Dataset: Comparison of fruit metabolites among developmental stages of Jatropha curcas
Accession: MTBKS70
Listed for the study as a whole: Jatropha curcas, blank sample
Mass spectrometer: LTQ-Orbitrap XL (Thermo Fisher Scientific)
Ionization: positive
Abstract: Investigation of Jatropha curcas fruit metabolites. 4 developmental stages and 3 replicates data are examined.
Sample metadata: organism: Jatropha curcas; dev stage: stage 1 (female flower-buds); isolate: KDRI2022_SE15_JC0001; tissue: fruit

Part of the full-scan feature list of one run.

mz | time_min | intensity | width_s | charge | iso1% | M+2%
302.207 | 20.32 | 2.9e5 | 10 | 1 | 16 | -
633.142 | 20.32 | 1.1e5 | 9 | - | - | -
487.185 | 20.32 | 8.9e4 | 7 | - | - | -
579.149 | 20.35 | 2.4e5 | 9 | 1 | 46 | -
737.171 | 20.35 | 1.5e5 | 9 | 1 | 41 | -
434.202 | 20.38 | 2.5e5 | 10 | 1 | 20 | -
997.079 | 20.38 | 1.1e5 | 14 | 1 | 44 | -
834.098 | 20.38 | 9.5e4 | 15 | 1 | 42 | -
939.073 | 20.41 | 6.5e5 | 10 | 1 | 44 | 14
536.227 | 20.41 | 6.4e5 | 7 | 1 | 30 | -
975.094 | 20.41 | 3.3e5 | 10 | 1 | 46 | 17
1127.106 | 20.41 | 2.7e5 | 10 | 1 | 49 | 14
279.170 | 20.41 | 1.5e5 | 9 | - | - | -
1109.095 | 20.41 | 8.5e4 | 10 | 1 | 67 | -
601.118 | 20.41 | 8.4e4 | 10 | 1 | 41 | -
339.107 | 20.44 | 1.2e5 | 7 | - | - | -
429.212 | 20.44 | 1.1e5 | 7 | - | - | -
644.312 | 20.44 | 1.1e5 | 9 | - | - | -
591.265 | 20.44 | 1.0e5 | 7 | 1 | 25 | -
833.105 | 20.44 | 8.4e4 | 9 | - | - | -
389.217 | 20.47 | 6.8e5 | 8 | 1 | 21 | -
641.171 | 20.47 | 5.5e5 | 7 | 1 | 26 | -
227.164 | 20.47 | 1.6e5 | 12 | 1 | 13 | -
319.152 | 20.47 | 8.4e4 | 7 | - | - | -
209.154 | 20.50 | 2.0e5 | 8 | - | - | -
419.149 | 20.50 | 1.9e5 | 8 | - | - | -
417.173 | 20.50 | 1.3e5 | 10 | - | - | -
295.102 | 20.52 | 3.3e5 | 10 | 1 | 10 | -
263.149 | 20.52 | 3.1e5 | 10 | 1 | 12 | -
257.138 | 20.52 | 2.5e5 | 10 | 1 | 13 | -
395.191 | 20.52 | 1.5e5 | 10 | - | - | -
449.073 | 20.52 | 1.5e5 | 10 | 1 | 33 | -
449.142 | 20.52 | 1.3e5 | 13 | 1 | 39 | -
217.073 | 20.52 | 1.2e5 | 8 | - | - | -
360.213 | 20.52 | 1.0e5 | 8 | - | - | -
449.067 | 20.52 | 9.2e4 | 7 | - | - | -
449.060 | 20.52 | 8.5e4 | 13 | - | - | -
346.234 | 20.52 | 8.3e4 | 7 | - | - | -
449.093 | 20.55 | 6.3e5 | 16 | 1 | 22 | -
449.120 | 20.55 | 4.8e5 | 13 | 1 | 24 | -
